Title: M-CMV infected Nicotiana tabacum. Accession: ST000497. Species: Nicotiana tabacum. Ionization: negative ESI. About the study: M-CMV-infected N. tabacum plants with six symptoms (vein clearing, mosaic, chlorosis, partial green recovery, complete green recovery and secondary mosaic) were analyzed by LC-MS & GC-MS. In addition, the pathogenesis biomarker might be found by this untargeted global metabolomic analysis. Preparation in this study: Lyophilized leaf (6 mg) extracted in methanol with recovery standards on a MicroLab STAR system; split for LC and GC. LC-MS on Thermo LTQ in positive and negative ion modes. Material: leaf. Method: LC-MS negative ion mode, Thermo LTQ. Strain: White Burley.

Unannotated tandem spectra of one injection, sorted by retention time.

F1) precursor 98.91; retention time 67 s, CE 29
54.78 3
98.76 100

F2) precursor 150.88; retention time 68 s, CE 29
77.89 1
88.82 2
92.97 1
98.98 5
99.68 14
100.79 3
106.28 3
106.95 2
118.88 3
121.91 6
122.89 4
130.81 7
131.88 2
133.02 13
136.07 5
150.92 100

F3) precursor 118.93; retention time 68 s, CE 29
57.91 2
58.85 14
59.92 1
73.81 11
74.87 20
88.93 1
89.98 6
90.75 5
92.02 1
100.03 4
100.91 22
101.91 2
118.82 100

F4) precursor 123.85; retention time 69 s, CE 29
61.64 100
79.07 15
79.67 60
91.84 1
103.75 1
104.72 3
123.80 11

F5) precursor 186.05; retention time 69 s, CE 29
91.86 20
92.91 25
115.99 21
117.03 12
121.92 14
123.10 24
123.78 38
124.90 47
140.88 31
146.82 48
147.95 38
148.80 20
153.93 10
154.96 11
165.84 35
166.86 100
167.94 58
168.91 11

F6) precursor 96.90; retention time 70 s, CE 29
52.70 2
96.63 100

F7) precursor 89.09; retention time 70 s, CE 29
74.92 1
75.90 1
76.91 1
88.75 100

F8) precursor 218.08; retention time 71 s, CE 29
120.76 100

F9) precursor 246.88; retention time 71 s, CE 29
160.93 39
203.08 100
227.87 2

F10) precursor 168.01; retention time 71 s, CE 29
115.99 1
116.88 2
117.97 1
123.95 100
147.79 68
148.97 1

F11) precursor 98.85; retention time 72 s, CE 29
54.76 3
98.80 100

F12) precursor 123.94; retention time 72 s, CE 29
61.69 100
79.62 83
103.91 1
104.96 3
123.91 11

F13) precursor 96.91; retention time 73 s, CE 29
52.68 1
96.66 100

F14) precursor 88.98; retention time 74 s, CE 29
74.89 1
88.80 100

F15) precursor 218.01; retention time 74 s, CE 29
120.80 100

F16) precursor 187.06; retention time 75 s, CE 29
124.91 100
126.03 6
167.00 2
168.08 2
169.08 8
187.13 4

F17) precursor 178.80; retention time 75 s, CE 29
86.73 6
88.74 5
100.72 2
106.49 1
112.71 2
118.84 6
130.96 2
134.82 100
142.89 7
148.78 1
160.39 2
161.01 14
162.95 5
178.96 1

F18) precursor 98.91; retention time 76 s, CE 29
54.73 4
98.76 100

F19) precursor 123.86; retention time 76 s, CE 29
61.70 100
79.49 80
103.89 1
104.83 2
123.76 9

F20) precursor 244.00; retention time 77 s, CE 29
79.70 2
80.77 3
95.77 44
96.76 2
117.81 63
118.97 5
162.02 6
163.93 65
165.01 7
181.23 1
182.00 3
182.96 1
197.88 11
199.07 1
200.04 2
225.88 100
226.96 10
230.74 1

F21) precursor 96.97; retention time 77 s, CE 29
52.78 2
96.71 100

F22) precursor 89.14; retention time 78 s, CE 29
86.11 100

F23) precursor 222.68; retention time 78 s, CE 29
85.92 1
121.71 1
135.02 3
136.88 1
148.09 2
150.10 1
178.69 100
185.02 1
185.85 1
199.80 4
205.06 5
208.66 9
209.71 2
222.96 7

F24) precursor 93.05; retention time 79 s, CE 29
74.90 1
89.95 1
92.79 100

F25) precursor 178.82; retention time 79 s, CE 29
86.82 2
88.80 11
100.59 2
106.60 1
112.87 3
116.93 2
118.89 10
130.88 4
134.71 100
142.93 18
148.89 3
158.87 4
160.32 8
160.93 30

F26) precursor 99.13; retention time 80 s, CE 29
54.77 100
57.01 2

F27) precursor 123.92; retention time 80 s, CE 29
61.79 100
79.14 18
79.77 62
104.90 3
123.91 12

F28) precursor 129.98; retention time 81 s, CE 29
56.79 3
82.90 1
84.81 7
86.03 1
110.84 2
111.89 1
112.91 1
129.94 100

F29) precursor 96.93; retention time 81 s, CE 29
52.65 2
96.68 100

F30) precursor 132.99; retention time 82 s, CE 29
131.90 1
132.96 100

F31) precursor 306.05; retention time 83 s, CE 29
131.61 7
132.93 27
140.04 7
141.94 9
171.02 7
188.97 36
190.06 100
243.14 10
244.92 30
261.36 25
262.30 9
263.11 29
279.09 19
280.99 27
286.97 41
288.10 34
289.00 31
306.18 22

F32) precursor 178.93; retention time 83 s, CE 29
86.79 2
88.81 8
100.81 2
106.56 2
112.81 3
118.89 10
124.78 3
130.86 3
132.86 54
134.73 100
142.89 14
148.25 2
149.02 4
149.93 1
158.84 3
159.88 1
160.83 31
179.01 2

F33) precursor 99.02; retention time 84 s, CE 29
54.69 4
98.83 100

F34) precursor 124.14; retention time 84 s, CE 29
61.79 100
79.61 77
91.91 1
103.98 1
104.91 2
123.93 9

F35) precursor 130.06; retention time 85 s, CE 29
56.68 1
84.78 3
85.86 1
110.85 1
129.83 100

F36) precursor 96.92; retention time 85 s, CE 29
52.82 2
96.77 100

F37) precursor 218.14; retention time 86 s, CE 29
87.77 100
145.96 6

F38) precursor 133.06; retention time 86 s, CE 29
114.89 1
132.96 100

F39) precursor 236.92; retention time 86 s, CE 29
70.80 1
84.72 1
100.99 11
112.85 8
142.96 2
158.93 5
160.94 100
192.57 3
221.08 2

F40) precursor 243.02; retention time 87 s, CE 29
96.79 7
110.93 1
162.90 93
164.04 6
170.87 100
171.90 6
199.10 1
200.05 5

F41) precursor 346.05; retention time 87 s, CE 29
210.90 100
211.88 3

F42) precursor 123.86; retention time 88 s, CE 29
61.62 100
79.51 77
103.93 2
104.78 3
123.78 12

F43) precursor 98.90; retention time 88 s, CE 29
54.71 3
70.93 1
98.62 100

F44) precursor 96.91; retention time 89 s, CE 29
52.80 1
96.73 100

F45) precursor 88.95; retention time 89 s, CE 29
87.88 16
88.74 100

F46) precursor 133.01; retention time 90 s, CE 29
114.91 1
132.89 100

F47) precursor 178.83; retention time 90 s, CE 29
86.74 2
88.74 8
100.68 4
106.75 3
112.77 3
116.82 3
118.82 8
124.93 1
130.64 4
132.76 8
134.70 100
141.01 1
143.00 15
148.77 5
150.09 1
158.78 2
160.87 39
178.94 1

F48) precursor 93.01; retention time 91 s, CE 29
58.93 1
59.97 1
77.00 1
92.70 100

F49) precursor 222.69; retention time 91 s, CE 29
119.92 2
134.93 3
137.68 3
161.00 6
178.12 26
178.86 100
182.88 2
185.92 9
194.03 3
195.09 2
200.02 16
200.98 4
202.03 2
205.01 12
207.86 2
208.97 11
209.69 2
222.99 8

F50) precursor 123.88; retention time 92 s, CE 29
61.79 100
78.16 2
79.67 81
91.85 1
103.89 2
104.98 4
123.85 10

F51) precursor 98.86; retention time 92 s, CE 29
54.77 4
98.70 100

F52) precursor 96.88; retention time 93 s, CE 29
52.65 2
96.65 100

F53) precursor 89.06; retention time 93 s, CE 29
71.05 1
88.73 100

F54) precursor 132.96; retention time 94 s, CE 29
114.76 2
132.91 100

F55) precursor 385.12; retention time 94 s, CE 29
222.99 100

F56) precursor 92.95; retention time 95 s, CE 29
60.92 1
61.94 1
63.98 1
92.79 100

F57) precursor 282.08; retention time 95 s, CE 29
132.73 3
149.83 100
150.91 6

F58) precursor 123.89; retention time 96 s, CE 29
61.65 100
79.63 69
104.08 1
104.87 4
123.86 13

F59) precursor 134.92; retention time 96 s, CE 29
133.90 100
134.88 7

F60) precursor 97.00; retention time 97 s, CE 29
52.71 2
96.67 100
